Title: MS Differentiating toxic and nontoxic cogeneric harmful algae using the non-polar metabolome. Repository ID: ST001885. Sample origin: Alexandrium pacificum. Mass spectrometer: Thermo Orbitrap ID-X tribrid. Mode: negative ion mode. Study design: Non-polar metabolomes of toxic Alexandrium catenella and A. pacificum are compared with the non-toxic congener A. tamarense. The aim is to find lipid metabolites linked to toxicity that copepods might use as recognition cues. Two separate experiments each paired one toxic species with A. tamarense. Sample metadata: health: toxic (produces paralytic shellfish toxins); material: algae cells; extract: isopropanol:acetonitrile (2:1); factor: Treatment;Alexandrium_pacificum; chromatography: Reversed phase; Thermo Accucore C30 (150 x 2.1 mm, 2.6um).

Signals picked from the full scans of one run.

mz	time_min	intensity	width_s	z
369.301	2.35	1.3e7	7	1
507.407	2.35	3.4e6	14	1
453.395	2.37	1.7e7	6	-
327.290	2.37	1.9e6	4	-
367.264	2.38	7.1e6	3	1
681.495	2.38	2.8e6	23	1
553.449	2.39	7.2e6	17	1
729.365	2.39	4.4e6	3	1
527.433	2.39	3.9e6	9	-
158.975	2.39	3.1e6	10	-
667.479	2.39	2.3e6	26	1
469.390	2.40	2.7e7	6	1
451.380	2.40	1.3e7	6	1
495.406	2.40	1.1e7	10	1
409.332	2.40	6.8e6	10	1
581.442	2.40	6.4e6	15	1
609.473	2.40	5.4e6	21	1
454.399	2.40	5.4e6	6	-
567.426	2.40	5.2e6	21	1
583.457	2.40	5.1e6	12	1
639.484	2.40	4.9e6	15	1
313.239	2.40	4.2e6	3	-
569.442	2.40	3.9e6	12	1
637.468	2.40	3.8e6	22	1
831.457	2.40	3.4e6	3	1
653.500	2.40	3.4e6	25	1
623.453	2.40	3.3e6	23	-
695.510	2.40	3.2e6	12	1
455.411	2.40	3.0e6	6	1
607.458	2.40	2.6e6	14	1
429.195	2.40	2.3e6	4	-
457.318	2.40	2.0e6	4	-
725.521	2.40	1.9e6	14	-
483.406	2.41	2.4e7	5	1
551.433	2.41	6.3e6	14	1
539.433	2.41	6.1e6	15	1
595.458	2.41	5.4e6	14	1
565.447	2.41	5.4e6	17	1
441.359	2.41	4.7e6	6	1
693.389	2.41	4.6e6	3	1
625.468	2.41	4.3e6	17	1
395.353	2.41	3.9e6	6	1
611.452	2.41	3.8e6	21	1
651.484	2.41	3.6e6	15	1
541.449	2.41	3.6e6	7	1
667.532	2.41	3.5e6	3	1
665.500	2.41	3.3e6	18	1
621.473	2.41	3.0e6	10	1
597.473	2.41	2.6e6	22	1
753.552	2.41	2.3e6	12	1
873.501	2.41	2.2e6	4	1
693.495	2.41	2.1e6	16	-
697.526	2.41	2.0e6	17	1
397.369	2.41	2.0e6	6	-
683.510	2.41	1.9e6	23	1
709.526	2.42	2.4e6	18	1
524.441	2.42	2.3e6	18	-
529.368	2.42	2.1e6	5	1
425.364	2.43	1.9e7	6	1
535.438	2.43	3.8e6	9	-
465.396	2.46	4.6e6	12	1
509.422	2.46	1.7e7	10	1
383.317	2.48	1.3e7	8	1
683.416	2.49	2.1e6	6	1
948.585	2.49	2.0e6	6	1
567.462	2.50	8.8e6	18	1
423.348	2.51	6.9e6	8	1
581.478	2.51	5.2e6	19	-
467.411	2.51	2.6e6	12	1
521.422	2.51	2.4e6	23	-
327.290	2.53	4.0e6	4	1
523.474	2.53	2.0e6	10	1
491.411	2.56	2.2e6	6	1
479.411	2.57	4.2e6	10	1
497.422	2.58	7.4e6	16	1
973.517	2.58	1.4e7	4	1
757.420	2.59	2.5e6	4	1
423.384	2.62	3.1e7	5	1
341.306	2.62	9.8e6	4	1
453.395	2.63	6.3e7	4	1
481.427	2.63	3.6e7	6	1
397.332	2.63	1.4e7	8	1
537.454	2.63	1.0e7	5	1
523.438	2.63	7.9e6	18	-
355.321	2.63	7.6e6	4	1
623.489	2.63	5.5e6	21	1
569.478	2.63	4.3e6	7	1
667.515	2.63	3.6e6	27	1
611.489	2.63	3.3e6	11	1
757.397	2.63	3.2e6	3	1
555.462	2.63	3.1e6	18	1
549.454	2.63	2.6e6	18	1
505.427	2.63	2.5e6	4	1
425.400	2.63	2.4e6	6	1
639.520	2.63	2.2e6	15	1
663.520	2.63	2.1e6	10	1
737.557	2.63	2.1e6	25	1
483.443	2.63	2.0e6	5	1
739.573	2.63	1.9e6	12	1
511.438	2.64	3.2e7	4	1
495.443	2.64	2.5e7	3	1
437.364	2.64	6.6e6	8	1
595.494	2.64	6.3e6	8	1
637.505	2.64	5.0e6	11	1
593.478	2.64	5.0e6	7	1
469.390	2.64	4.5e6	4	1
651.520	2.64	4.5e6	12	1
607.494	2.64	4.2e6	21	1
625.504	2.64	4.0e6	10	1
583.494	2.64	3.7e6	8	1
579.463	2.64	3.7e6	20	1
681.531	2.64	3.6e6	11	1
679.515	2.64	3.3e6	9	-
695.547	2.64	3.2e6	8	1
665.536	2.64	3.2e6	28	1
693.531	2.64	2.9e6	5	1
707.547	2.64	2.8e6	10	1
709.562	2.64	2.8e6	12	1
649.505	2.64	2.5e6	7	1
635.525	2.64	2.5e6	31	1
653.536	2.64	2.4e6	15	1
723.542	2.64	2.3e6	8	1
723.578	2.64	2.0e6	17	-
582.482	2.64	2.0e6	18	-
725.557	2.64	1.9e6	10	1
525.454	2.65	1.9e7	9	1
493.427	2.65	1.6e7	4	1
355.158	2.65	4.6e6	3	1
667.552	2.65	2.9e6	9	1
721.562	2.65	2.5e6	12	1
621.510	2.65	2.3e6	26	1
587.408	2.65	2.0e6	7	-
975.532	2.67	1.1e8	4	1
721.420	2.67	2.5e6	4	1
1906.067	2.67	1.9e6	3	1
759.436	2.68	1.2e7	3	1
735.448	2.68	2.4e6	8	1
437.400	2.70	5.7e6	7	1
577.483	2.71	2.6e6	10	1
467.411	2.72	1.8e7	4	1
411.348	2.72	1.0e7	12	1
481.354	2.73	1.3e7	3	1
609.510	2.73	6.7e6	21	1
723.595	2.73	2.5e6	3	1
369.337	2.73	2.1e6	4	-
433.333	2.73	2.1e6	3	-
597.510	2.73	2.0e6	23	-
551.469	2.74	1.5e7	10	1
737.464	2.74	4.8e6	6	1
507.443	2.74	3.1e6	18	-
158.975	2.74	2.9e6	11	-
977.548	2.75	5.8e6	3	1
623.525	2.75	3.3e6	23	1
876.585	2.76	6.1e6	7	1
801.436	2.76	2.0e6	4	1
811.464	2.78	8.0e7	4	1
1001.549	2.78	6.6e6	4	1
451.380	2.81	5.0e6	5	1
481.427	2.84	4.1e6	11	-
763.479	2.85	3.7e6	8	1
563.504	2.85	2.0e6	8	1
739.479	2.86	3.9e6	8	1
813.480	2.87	1.0e8	4	1
1003.564	2.87	9.4e7	4	1
839.564	2.88	2.9e6	4	1
533.459	2.88	1.9e6	5	1
425.364	2.89	8.7e6	10	1
565.483	2.89	5.0e6	26	1
521.459	2.89	3.5e6	9	1
539.469	2.90	7.1e6	7	1
611.525	2.92	1.9e6	14	1
979.564	2.93	6.8e6	4	1
523.474	2.96	1.5e7	11	1
637.541	2.96	2.8e6	33	-
465.432	2.97	2.2e7	4	1
815.495	2.97	5.3e6	3	1
579.499	2.97	4.7e6	14	1
789.495	2.98	9.5e6	7	1
537.490	2.98	8.8e6	10	1
495.443	2.99	3.1e7	5	1
465.396	3.00	4.4e6	6	1
839.495	3.01	4.2e7	4	1
535.474	3.01	8.4e6	8	1
1029.580	3.01	4.4e6	4	1
837.483	3.02	1.2e7	4	1
937.515	3.03	1.1e7	4	1
383.353	3.03	4.2e6	7	1
689.463	3.03	3.3e6	11	1
976.616	3.05	3.0e6	3	1
890.579	3.07	3.4e6	4	1
619.530	3.07	2.1e6	10	1
815.495	3.08	2.6e6	4	1
553.483	3.09	1.2e7	12	1
439.380	3.09	7.4e6	7	1
746.542	3.09	5.7e6	4	1
479.448	3.09	4.7e6	5	1
693.567	3.09	2.0e6	19	1
497.422	3.09	2.0e6	4	-
567.499	3.10	1.1e7	4	1
651.557	3.10	4.3e6	11	1
